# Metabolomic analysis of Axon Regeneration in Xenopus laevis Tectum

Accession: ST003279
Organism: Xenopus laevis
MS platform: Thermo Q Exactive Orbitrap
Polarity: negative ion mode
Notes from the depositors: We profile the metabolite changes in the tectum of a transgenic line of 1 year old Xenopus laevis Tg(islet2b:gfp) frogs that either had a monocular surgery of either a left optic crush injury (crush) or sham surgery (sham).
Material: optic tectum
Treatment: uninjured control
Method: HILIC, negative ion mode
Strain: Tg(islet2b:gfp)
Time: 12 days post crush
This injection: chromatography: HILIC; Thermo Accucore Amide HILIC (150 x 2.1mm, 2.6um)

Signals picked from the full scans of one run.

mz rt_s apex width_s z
128.877 853 1.1e4 5 -
258.916 853 1.1e4 5 -
186.103 853 1.1e4 5 -
192.928 853 1.1e4 6 -
127.000 853 1.1e4 5 -
160.842 856 3.4e5 4 -
91.002 856 2.8e5 4 1
210.061 856 9.2e4 13 -
193.815 856 6.5e4 8 -
209.068 856 2.9e4 13 -
82.953 858 1.8e5 6 -
201.802 858 1.4e5 12 1
80.974 858 1.2e5 12 1
134.864 858 8.2e4 14 -
187.860 858 6.1e4 4 -
84.950 858 5.7e4 8 -
441.682 858 4.0e4 6 -
189.858 858 3.6e4 4 -
439.685 858 3.2e4 6 -
170.870 858 2.7e4 6 -
443.679 858 2.6e4 6 -
190.928 858 2.4e4 4 -
219.855 858 2.0e4 7 -
180.899 858 1.9e4 4 -
172.867 858 1.7e4 6 -
437.688 858 1.7e4 6 -
158.990 858 1.5e4 13 -
102.956 858 1.1e4 4 -
445.676 858 1.1e4 6 -
469.713 858 1.0e4 7 -
208.064 859 2.8e5 13 -
286.081 859 6.1e4 12 -
381.160 859 2.1e4 12 -
413.650 859 2.0e4 6 -
411.653 859 1.7e4 6 -
415.647 859 1.3e4 6 -
212.979 859 1.2e4 13 -
244.985 859 1.0e4 13 -
257.819 861 4.0e4 8 -
255.822 861 3.8e4 14 -
259.816 861 1.2e4 10 -
195.810 865 1.0e5 5 -
160.841 866 3.2e5 4 1
164.835 866 1.0e5 4 -
172.087 866 8.1e4 3 -
82.953 866 8.0e4 4 -
80.974 866 6.3e4 4 -
132.867 866 4.1e4 4 -
190.928 866 3.2e4 4 -
170.870 866 2.6e4 4 -
82.971 866 2.5e4 4 -
256.050 866 2.1e4 4 -
204.944 866 1.9e4 5 -
158.846 866 1.9e4 4 -
180.899 866 1.7e4 5 -
128.959 866 1.4e4 4 -
180.972 866 1.2e4 4 -
136.862 866 1.1e4 4 -
162.838 874 2.0e5 3 -
160.841 874 2.0e5 3 -
82.953 874 4.3e4 3 -
80.974 874 2.2e4 3 -
189.857 874 1.0e4 5 -
82.953 875 1.0e5 4 -
84.950 875 3.1e4 3 -
190.928 875 1.6e4 4 -
170.870 875 1.6e4 4 -
413.650 875 1.5e4 3 -
441.682 875 1.4e4 4 -
180.899 875 1.0e4 4 -
112.984 876 3.1e5 8 -
132.867 876 2.6e5 4 -
134.864 876 1.5e5 4 -
178.977 876 1.4e4 7 -
138.859 876 1.1e4 10 -
157.870 876 1.0e4 5 -
352.073 876 9.6e3 4 -
134.865 877 9.4e4 7 -
221.800 877 2.8e4 3 -
223.799 877 2.7e4 4 1
123.901 877 1.7e4 4 -
157.872 877 1.6e4 6 -
186.103 879 1.0e4 5 -
198.808 882 3.5e4 6 -
221.852 882 1.1e4 6 -
82.953 883 1.9e5 7 -
80.974 883 1.4e5 4 -
105.018 883 6.2e4 4 -
84.950 883 6.1e4 5 -
82.971 883 4.6e4 7 -
92.006 883 3.4e4 4 -
102.956 883 1.4e4 4 -
93.007 883 1.4e4 4 -
92.927 883 1.2e4 8 -
132.867 885 3.8e5 6 -
201.802 885 2.9e5 6 1
256.050 885 2.7e5 6 1
134.864 885 2.3e5 5 -
193.815 885 1.5e5 6 -
134.865 885 1.4e5 6 -
286.081 885 1.2e5 15 1
235.084 885 1.2e5 6 1
136.862 885 1.0e5 6 -
257.819 885 9.8e4 4 -
255.822 885 9.7e4 4 -
218.093 885 9.1e4 6 1
205.839 885 9.1e4 5 -
207.836 885 8.5e4 6 -
158.846 885 8.0e4 4 -
439.685 885 7.9e4 4 1
219.855 885 7.5e4 4 -
221.852 885 6.4e4 4 -
187.861 885 6.2e4 6 -
381.161 885 4.7e4 6 1
443.679 885 4.6e4 4 -
189.858 885 4.3e4 5 -
166.833 885 3.9e4 5 -
136.861 885 3.4e4 6 -
170.870 885 3.2e4 6 -
413.650 885 3.1e4 6 -
259.817 885 3.0e4 4 -
209.833 885 3.0e4 5 -
437.688 885 2.9e4 4 -
411.653 885 2.7e4 7 -
186.103 885 2.5e4 6 1
214.135 885 2.5e4 6 1
123.901 885 2.4e4 4 -
223.849 885 2.4e4 4 -
158.990 885 2.4e4 9 -
200.119 885 2.4e4 6 -
190.928 885 2.4e4 5 -
180.899 885 2.2e4 5 -
172.867 885 2.1e4 4 -
159.844 885 2.1e4 4 1
105.959 885 2.0e4 3 -
469.713 885 1.9e4 4 -
415.647 885 1.8e4 7 -
212.979 885 1.8e4 9 -
244.985 885 1.7e4 9 -
153.991 885 1.6e4 6 -
177.844 885 1.6e4 4 -
445.676 885 1.6e4 4 -
467.716 885 1.6e4 4 -
228.994 885 1.6e4 6 -
179.841 885 1.5e4 4 -
236.096 885 1.4e4 4 1
222.080 885 1.4e4 7 -
250.112 885 1.2e4 7 1
173.084 885 1.2e4 6 -
125.899 885 1.1e4 4 -
409.656 885 1.0e4 8 -
471.710 885 1.0e4 4 -
418.606 885 9.9e3 8 -
182.988 885 9.9e3 9 -
416.609 885 9.5e3 7 -
110.999 885 9.3e3 9 -
80.974 886 1.1e5 3 -
180.973 886 2.7e4 4 -
128.959 886 2.6e4 4 -
248.961 886 2.1e4 4 -
162.982 886 1.6e4 12 -
129.975 886 1.5e4 5 -
421.227 886 1.4e4 6 -
148.007 886 1.3e4 5 -
127.000 886 1.2e4 3 -
194.988 886 1.1e4 6 -
316.948 886 1.0e4 3 -
158.978 886 1.0e4 7 -
204.944 886 1.0e4 10 -
201.802 890 2.6e4 3 -
162.838 895 1.3e5 4 -
80.974 895 5.4e4 4 -
164.836 895 3.7e4 10 -
92.006 895 2.0e4 9 -
136.862 895 9.7e3 4 -
112.984 899 1.2e5 3 -
